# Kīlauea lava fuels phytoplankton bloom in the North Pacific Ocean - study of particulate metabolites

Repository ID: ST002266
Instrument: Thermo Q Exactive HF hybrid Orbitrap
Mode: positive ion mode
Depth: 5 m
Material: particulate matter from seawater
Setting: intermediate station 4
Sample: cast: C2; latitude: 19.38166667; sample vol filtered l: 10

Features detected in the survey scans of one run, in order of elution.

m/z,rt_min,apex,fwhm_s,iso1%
222.6258,10.36,5.6e4,10,-
95.0496,10.38,1.4e5,9,-
293.1746,10.38,1.2e5,3,20
156.9906,10.39,1.6e5,15,-
103.9559,10.40,2.2e5,30,-
125.0454,10.40,6.2e4,13,-
123.0405,10.41,7.5e5,10,-
271.2267,10.41,8.9e4,4,26
200.9912,10.41,4.1e4,7,-
102.0916,10.42,8.3e4,2,-
111.5380,10.42,5.6e4,13,-
111.5221,10.42,4.2e4,4,-
123.0405,10.43,7.4e5,3,14
219.1744,10.44,4.7e4,4,-
182.0403,10.44,3.4e4,39,-
102.0916,10.44,8.2e4,2,-
209.0767,10.45,7.3e4,5,-
249.1849,10.47,2.8e5,3,19
102.0428,10.47,4.2e4,4,-
123.0405,10.47,7.4e5,2,14
131.0350,10.47,4.3e4,26,-
115.5574,10.48,4.1e4,5,-
141.9835,10.49,4.1e4,24,-
242.2842,10.49,1.8e5,3,20
209.0767,10.49,6.6e4,3,-
235.1693,10.50,6.8e5,3,16
321.2425,10.50,4.0e5,3,20
109.5244,10.50,4.9e4,87,-
111.5222,10.50,4.9e4,11,-
123.0405,10.50,7.4e5,10,-
103.9559,10.52,2.2e5,17,-
102.0259,10.52,5.4e4,10,-
131.0350,10.52,4.1e4,2,-
122.5362,10.52,3.8e4,53,-
222.6267,10.53,5.6e4,8,-
316.3211,10.53,4.8e4,3,-
156.9906,10.54,1.4e5,6,-
124.0413,10.55,9.2e4,11,-
183.9884,10.56,3.5e4,2,-
327.0781,10.57,4.1e5,3,18
326.1966,10.57,1.0e5,3,-
111.0206,10.58,4.2e5,6,-
278.9101,10.58,1.0e5,413,-
266.8843,10.58,6.1e4,205,-
214.9862,10.58,5.5e4,77,-
188.5634,10.58,2.2e5,6,-
209.0767,10.59,1.1e5,3,-
274.0895,10.59,6.1e4,3,-
102.0423,10.59,5.3e4,25,-
102.0917,10.60,1.0e5,9,-
216.0964,10.60,9.3e4,18,-
167.5484,10.60,7.5e4,23,-
216.0937,10.60,6.3e4,17,-
224.9885,10.60,4.3e4,20,-
102.0259,10.60,4.3e4,10,-
101.7688,10.60,3.6e4,9,-
95.0496,10.61,1.6e5,8,-
316.3212,10.61,5.6e4,3,-
222.6264,10.61,6.0e4,15,-
209.5730,10.61,3.5e4,5,-
321.2425,10.62,3.7e5,3,19
299.3057,10.62,5.4e4,3,-
188.5634,10.63,2.3e5,2,-
172.1525,10.63,6.0e4,17,-
156.9906,10.64,1.4e5,3,-
113.5176,10.64,3.9e4,12,-
209.9872,10.65,2.1e5,446,-
169.0088,10.65,5.4e4,101,-
131.0349,10.65,5.0e4,2,-
388.2118,10.66,6.9e4,7,-
239.2005,10.66,3.5e4,8,-
95.0496,10.67,1.3e5,2,-
365.1360,10.67,2.3e5,6,24
123.0405,10.68,6.5e5,5,-
343.1540,10.68,2.3e5,6,24
360.1805,10.68,1.4e5,5,19
105.0339,10.68,9.0e4,6,-
163.0753,10.69,5.1e5,7,10
279.1591,10.69,3.1e5,7,19
156.9906,10.69,1.3e5,3,-
317.9397,10.69,7.2e4,131,-
156.9840,10.69,6.5e5,655,-
111.0205,10.69,3.9e5,6,-
188.5633,10.69,1.7e5,2,-
95.0496,10.70,1.4e5,4,-
222.6284,10.71,4.9e4,4,-
277.1799,10.71,9.3e4,4,21
196.5497,10.71,4.4e4,31,-
190.0498,10.72,7.4e4,8,-
111.0206,10.72,4.1e5,2,-
205.0859,10.72,3.6e4,6,-
111.5220,10.73,4.6e4,10,-
124.5437,10.74,4.2e5,421,-
102.0420,10.75,5.3e4,8,-
103.9559,10.75,2.0e5,5,-
156.9906,10.75,1.3e5,6,-
102.0917,10.75,1.0e5,6,-
475.2974,10.75,7.7e4,3,33
188.5634,10.76,1.8e5,17,-
319.2842,10.76,3.7e4,3,-
125.0380,10.77,1.2e5,105,-
218.1571,10.77,3.6e4,28,-
286.9418,10.77,1.6e5,470,-
275.2580,10.77,6.1e4,3,-
95.0496,10.78,1.1e5,6,-
102.0916,10.78,8.9e4,2,-
311.9048,10.78,4.3e4,67,-
273.1849,10.78,3.6e4,4,-
123.0405,10.79,6.6e5,19,-
94.5460,10.79,2.2e5,44,-
111.0205,10.80,3.8e5,5,-
109.5219,10.80,1.9e5,298,-
131.0350,10.80,4.0e4,4,-
111.5220,10.82,3.7e4,5,-
111.5380,10.82,5.1e4,14,-
199.9880,10.83,4.8e5,3,-
124.0413,10.83,8.7e4,12,-
293.9303,10.83,4.5e4,37,-
222.6267,10.85,5.7e4,10,-
102.0917,10.86,9.2e4,6,-
123.5506,10.89,1.1e5,196,-
181.0477,10.89,1.7e5,137,-
131.0350,10.89,3.5e4,5,-
111.0206,10.90,4.0e5,7,-
197.0202,10.90,5.7e4,37,-
111.5221,10.90,4.0e4,8,-
209.0767,10.91,8.0e4,11,-
124.0414,10.91,7.6e4,4,-
228.2323,10.92,5.8e4,8,-
111.0206,10.92,3.9e5,6,-
156.9906,10.92,1.4e5,9,-
102.0917,10.92,8.5e4,4,-
232.1696,10.93,5.9e4,3,-
199.9880,10.95,4.6e5,6,-
358.2013,10.95,2.6e5,3,25
335.1254,10.95,2.4e5,3,23
205.0860,10.95,1.9e5,4,14
343.0966,10.95,7.3e4,3,-
397.0960,10.95,4.9e4,4,-
91.0547,10.96,6.0e5,3,7
190.0499,10.96,2.6e5,3,13
102.0917,10.96,8.4e4,3,-
211.9876,10.96,5.8e4,203,-
217.0754,10.96,3.9e4,3,-
330.1700,10.96,3.8e4,3,-
131.0351,10.96,3.6e4,4,-
222.6277,10.97,5.7e4,2,-
199.9880,10.97,4.4e5,1,-
197.0201,10.97,5.7e4,15,-
121.0286,10.97,5.1e4,3,-
111.5219,10.98,3.7e4,4,-
202.0035,10.99,6.9e4,312,-
214.9861,10.99,5.4e4,19,-
554.2566,10.99,4.7e4,13,-
377.3261,10.99,3.6e4,4,-
123.0459,10.99,3.2e5,404,-
355.2818,10.99,4.5e4,6,-
394.3528,10.99,3.9e4,3,-
124.0413,11.00,8.4e4,4,-
519.2196,11.00,6.1e4,7,-
199.9880,11.00,4.6e5,4,7
350.3264,11.00,4.6e4,4,-
123.5453,11.04,1.4e5,216,-
330.3366,11.06,1.7e5,3,18
309.9078,11.06,1.1e5,316,-
131.0350,11.06,4.2e4,11,-
222.6281,11.06,4.9e4,3,-
111.5221,11.06,3.6e4,4,-
188.5634,11.07,1.7e5,6,-
268.8813,11.07,5.5e4,55,-
94.5461,11.08,2.0e5,10,-
102.0916,11.08,9.2e4,1,-
123.0405,11.08,6.5e5,2,-
130.5217,11.08,1.0e5,171,-
111.5217,11.09,3.7e4,2,-
95.0496,11.10,1.1e5,16,-
222.6263,11.10,5.7e4,17,-
94.5464,11.10,1.7e5,5,-
102.0916,11.11,9.1e4,3,-
199.9879,11.11,4.7e5,3,7
196.0168,11.12,8.4e5,467,-
213.9829,11.12,8.2e5,504,-
209.0767,11.13,7.7e4,12,-
349.2737,11.14,5.8e4,2,-
123.0405,11.15,6.3e5,4,-
95.0496,11.15,1.2e5,5,-
102.0917,11.15,8.8e4,3,-
324.8429,11.16,9.0e4,339,-
102.0258,11.16,5.8e4,19,-
123.0405,11.17,6.4e5,7,14
102.0414,11.19,5.6e4,6,-
156.9906,11.19,1.4e5,13,-
122.5569,11.19,3.9e4,6,-
211.9843,11.20,1.6e5,420,-
197.0202,11.21,5.8e4,34,-
102.0270,11.21,5.6e4,5,-
199.9880,11.21,5.2e5,8,6
307.9108,11.21,1.1e5,344,-
195.0316,11.22,4.9e4,126,-
131.0350,11.22,4.0e4,6,-
